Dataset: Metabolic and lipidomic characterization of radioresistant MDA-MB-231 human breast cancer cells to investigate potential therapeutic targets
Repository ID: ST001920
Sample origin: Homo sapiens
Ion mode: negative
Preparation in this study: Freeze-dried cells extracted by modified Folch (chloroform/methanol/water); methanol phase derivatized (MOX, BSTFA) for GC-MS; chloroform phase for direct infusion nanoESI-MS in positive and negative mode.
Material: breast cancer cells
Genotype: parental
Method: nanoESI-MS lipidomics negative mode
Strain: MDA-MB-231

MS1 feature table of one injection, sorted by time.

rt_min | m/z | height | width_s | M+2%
0.30 | 620.3 | 2.1e3 | 2 | -
0.31 | 535.5 | 5.5e3 | 1 | -
0.31 | 614.1 | 3.7e3 | 8 | -
0.31 | 776.7 | 3.1e3 | 2 | -
0.31 | 1067.0 | 2.9e3 | 2 | -
0.31 | 783.2 | 2.8e3 | 4 | -
0.31 | 830.6 | 2.2e3 | 4 | -
0.31 | 775.5 | 2.9e3 | 6 | -
0.31 | 1040.2 | 2.8e3 | 12 | -
0.31 | 1088.4 | 2.7e3 | 9 | -
0.31 | 1059.5 | 2.3e3 | 1 | -
0.31 | 775.2 | 2.2e3 | 1 | -
0.31 | 561.6 | 5.4e3 | 4 | -
0.31 | 511.1 | 5.1e3 | 4 | -
0.31 | 808.8 | 4.7e3 | 6 | -
0.31 | 607.1 | 4.3e3 | 6 | -
0.31 | 580.2 | 4.0e3 | 6 | -
0.31 | 639.4 | 3.0e3 | 7 | -
0.31 | 832.5 | 3.0e3 | 17 | -
0.31 | 835.1 | 2.9e3 | 1 | -
0.31 | 837.6 | 2.8e3 | 9 | -
0.31 | 643.1 | 2.6e3 | 6 | -
0.31 | 1064.7 | 2.5e3 | 8 | -
0.31 | 986.6 | 2.4e3 | 2 | -
0.31 | 835.7 | 5.3e3 | 5 | -
0.31 | 559.4 | 4.4e3 | 3 | -
0.31 | 886.8 | 3.8e3 | 1 | -
0.31 | 540.1 | 3.6e3 | 1 | -
0.31 | 722.5 | 2.8e3 | 4 | -
0.31 | 750.6 | 2.7e3 | 3 | -
0.31 | 791.7 | 2.7e3 | 3 | -
0.31 | 793.4 | 2.5e3 | 3 | -
0.31 | 1012.2 | 2.2e3 | 3 | -
0.32 | 560.1 | 4.8e3 | 7 | -
0.32 | 580.2 | 4.5e3 | 10 | -
0.32 | 718.6 | 4.3e3 | 4 | -
0.32 | 587.6 | 4.3e3 | 4 | -
0.32 | 887.3 | 4.0e3 | 1 | -
0.32 | 617.9 | 3.7e3 | 13 | -
0.32 | 1069.0 | 3.3e3 | 2 | -
0.32 | 598.1 | 3.1e3 | 4 | -
0.32 | 649.0 | 2.2e3 | 4 | -
0.32 | 656.1 | 2.1e3 | 2 | -
0.32 | 590.1 | 5.1e3 | 3 | -
0.32 | 577.6 | 3.9e3 | 6 | -
0.32 | 819.5 | 3.9e3 | 7 | -
0.32 | 805.6 | 3.7e3 | 7 | -
0.32 | 1064.6 | 3.4e3 | 7 | -
0.32 | 1063.9 | 2.7e3 | 4 | -
0.32 | 831.4 | 2.6e3 | 5 | -
0.32 | 883.5 | 2.6e3 | 4 | -
0.32 | 1070.8 | 2.2e3 | 2 | -
0.32 | 1087.8 | 2.1e3 | 3 | -
0.32 | 758.2 | 4.8e3 | 12 | -
0.32 | 864.5 | 3.7e3 | 5 | -
0.32 | 784.6 | 3.6e3 | 3 | -
0.32 | 538.7 | 3.5e3 | 1 | -
0.32 | 833.8 | 3.1e3 | 11 | -
0.32 | 716.6 | 2.4e3 | 4 | -
0.32 | 1042.5 | 2.3e3 | 8 | -
0.32 | 612.2 | 5.1e3 | 3 | -
0.32 | 784.3 | 4.1e3 | 10 | -
0.32 | 624.0 | 2.7e3 | 12 | -
0.32 | 589.6 | 2.1e3 | 2 | -
0.32 | 558.5 | 5.4e3 | 6 | -
0.32 | 835.6 | 5.2e3 | 2 | -
0.32 | 1040.5 | 3.2e3 | 8 | -
0.32 | 1062.6 | 2.7e3 | 8 | -
0.32 | 1039.2 | 2.7e3 | 3 | -
0.32 | 911.7 | 2.6e3 | 3 | -
0.32 | 888.4 | 2.4e3 | 1 | -
0.32 | 628.2 | 2.4e3 | 14 | -
0.32 | 858.6 | 2.2e3 | 4 | -
0.33 | 748.6 | 5.4e3 | 8 | -
0.33 | 790.4 | 4.8e3 | 5 | -
0.33 | 593.3 | 4.6e3 | 6 | -
0.33 | 835.3 | 3.8e3 | 1 | -
0.33 | 576.3 | 3.5e3 | 5 | -
0.33 | 1066.3 | 3.3e3 | 4 | -
0.33 | 811.5 | 3.2e3 | 3 | -
0.33 | 792.5 | 2.8e3 | 5 | -
0.33 | 635.2 | 2.7e3 | 2 | -
0.33 | 865.5 | 2.5e3 | 4 | -
0.33 | 773.5 | 2.4e3 | 8 | -
0.33 | 644.2 | 2.2e3 | 12 | -
0.33 | 620.4 | 2.0e3 | 3 | -
0.33 | 817.5 | 2.0e3 | 2 | -
0.33 | 559.1 | 5.0e3 | 1 | -
0.33 | 834.4 | 3.4e3 | 8 | -
0.33 | 806.5 | 3.3e3 | 12 | -
0.33 | 569.2 | 3.0e3 | 13 | -
0.33 | 510.4 | 2.9e3 | 4 | -
0.33 | 642.1 | 2.7e3 | 11 | -
0.33 | 883.6 | 2.6e3 | 1 | -
0.33 | 606.1 | 2.5e3 | 7 | -
0.33 | 1068.7 | 2.4e3 | 9 | -
0.33 | 764.4 | 2.3e3 | 16 | -
0.33 | 890.6 | 2.3e3 | 2 | -
0.33 | 623.2 | 2.2e3 | 10 | -
0.33 | 744.5 | 2.1e3 | 4 | -
0.33 | 507.0 | 2.0e3 | 4 | -
0.33 | 777.5 | 2.0e3 | 2 | -
0.33 | 759.1 | 4.2e3 | 10 | -
0.33 | 626.2 | 3.8e3 | 6 | -
0.33 | 559.8 | 3.6e3 | 1 | -
0.33 | 591.4 | 3.2e3 | 2 | -
0.33 | 621.1 | 2.7e3 | 9 | -
0.33 | 747.1 | 2.4e3 | 1 | -
0.33 | 551.8 | 2.2e3 | 2 | -
0.33 | 1042.2 | 2.1e3 | 1 | -
0.33 | 533.1 | 2.9e3 | 4 | -
0.33 | 1066.1 | 2.9e3 | 6 | -
0.33 | 634.4 | 2.7e3 | 16 | -
0.33 | 1037.7 | 2.7e3 | 7 | -
0.33 | 484.2 | 2.7e3 | 7 | -
0.33 | 512.3 | 2.5e3 | 7 | -
0.33 | 648.5 | 2.5e3 | 2 | -
0.33 | 838.4 | 2.2e3 | 5 | -
0.33 | 539.7 | 2.2e3 | 2 | -
0.33 | 813.4 | 2.1e3 | 9 | -
0.33 | 857.6 | 2.1e3 | 4 | -
0.33 | 1060.1 | 2.9e3 | 2 | -
0.33 | 749.6 | 2.9e3 | 11 | -
0.33 | 746.5 | 2.3e3 | 7 | -
0.33 | 821.5 | 2.0e3 | 6 | -
0.33 | 1093.7 | 2.0e3 | 2 | -
0.34 | 538.1 | 5.3e3 | 9 | -
0.34 | 861.6 | 4.2e3 | 4 | -
0.34 | 784.7 | 3.5e3 | 1 | -
0.34 | 836.8 | 3.1e3 | 1 | -
0.34 | 1086.3 | 2.2e3 | 4 | -
0.34 | 645.0 | 2.2e3 | 2 | -
0.34 | 1030.2 | 2.2e3 | 2 | -
0.34 | 1058.8 | 2.1e3 | 2 | -
0.34 | 507.4 | 2.0e3 | 1 | -
0.34 | 888.6 | 4.4e3 | 6 | -
0.34 | 789.7 | 3.8e3 | 2 | -
0.34 | 600.2 | 3.4e3 | 4 | -
0.34 | 722.6 | 3.3e3 | 2 | -
0.34 | 776.5 | 3.1e3 | 12 | -
0.34 | 833.1 | 2.8e3 | 8 | -
0.34 | 1014.6 | 2.8e3 | 6 | -
0.34 | 550.3 | 5.1e3 | 4 | -
0.34 | 511.0 | 3.9e3 | 5 | -
0.34 | 591.1 | 3.4e3 | 12 | -
0.34 | 806.3 | 2.7e3 | 2 | -
0.34 | 719.2 | 2.2e3 | 1 | -
0.34 | 865.7 | 2.2e3 | 3 | -
0.34 | 721.8 | 2.1e3 | 2 | -
0.34 | 559.4 | 4.7e3 | 2 | -
0.34 | 761.6 | 4.5e3 | 1 | -
0.34 | 630.4 | 2.6e3 | 3 | -
0.34 | 510.3 | 2.4e3 | 5 | -
0.34 | 805.1 | 2.3e3 | 4 | -
0.34 | 649.1 | 2.2e3 | 5 | -
0.35 | 588.1 | 3.8e3 | 4 | -
0.35 | 632.5 | 3.0e3 | 10 | -
0.35 | 816.6 | 2.8e3 | 8 | -
0.35 | 844.4 | 2.6e3 | 6 | -
0.35 | 1060.4 | 2.5e3 | 4 | -
0.35 | 805.0 | 2.3e3 | 4 | -
0.35 | 846.5 | 2.3e3 | 3 | -
0.35 | 1089.6 | 2.0e3 | 2 | -
0.35 | 539.1 | 4.6e3 | 2 | -
0.35 | 784.2 | 3.9e3 | 16 | -
0.35 | 805.5 | 3.5e3 | 11 | -
0.35 | 626.3 | 3.1e3 | 9 | -
0.35 | 577.2 | 2.9e3 | 4 | -
0.35 | 766.6 | 2.4e3 | 8 | -
0.35 | 913.6 | 2.3e3 | 8 | -
0.35 | 1069.9 | 2.3e3 | 1 | -
0.35 | 871.6 | 2.1e3 | 6 | -
0.35 | 820.5 | 2.1e3 | 2 | -
0.35 | 750.3 | 2.1e3 | 1 | -
0.35 | 836.5 | 5.3e3 | 3 | -
0.35 | 747.5 | 4.8e3 | 1 | -
0.35 | 590.1 | 4.5e3 | 8 | -
0.35 | 818.2 | 4.4e3 | 3 | -
0.35 | 615.6 | 3.9e3 | 1 | -
0.35 | 551.0 | 3.9e3 | 2 | -
0.35 | 809.0 | 3.7e3 | 4 | -
0.35 | 1014.7 | 2.7e3 | 1 | -
0.35 | 1041.6 | 2.6e3 | 9 | -
0.35 | 636.5 | 2.2e3 | 2 | -
0.35 | 732.4 | 2.1e3 | 6 | -
0.35 | 1041.1 | 2.1e3 | 1 | -
0.35 | 576.1 | 4.0e3 | 5 | -
0.35 | 606.8 | 4.0e3 | 5 | -
0.35 | 832.0 | 2.5e3 | 2 | -
0.35 | 1037.9 | 2.1e3 | 4 | -
0.35 | 619.4 | 2.0e3 | 2 | -
0.35 | 597.1 | 3.7e3 | 10 | -
0.35 | 593.5 | 3.6e3 | 2 | -
0.35 | 719.6 | 3.3e3 | 7 | -
0.35 | 614.6 | 2.7e3 | 4 | -
0.35 | 1066.4 | 2.7e3 | 3 | -
0.35 | 784.3 | 2.7e3 | 2 | -
0.35 | 1088.0 | 2.6e3 | 4 | -
0.35 | 1061.2 | 2.5e3 | 26 | -
0.35 | 844.8 | 2.3e3 | 2 | -
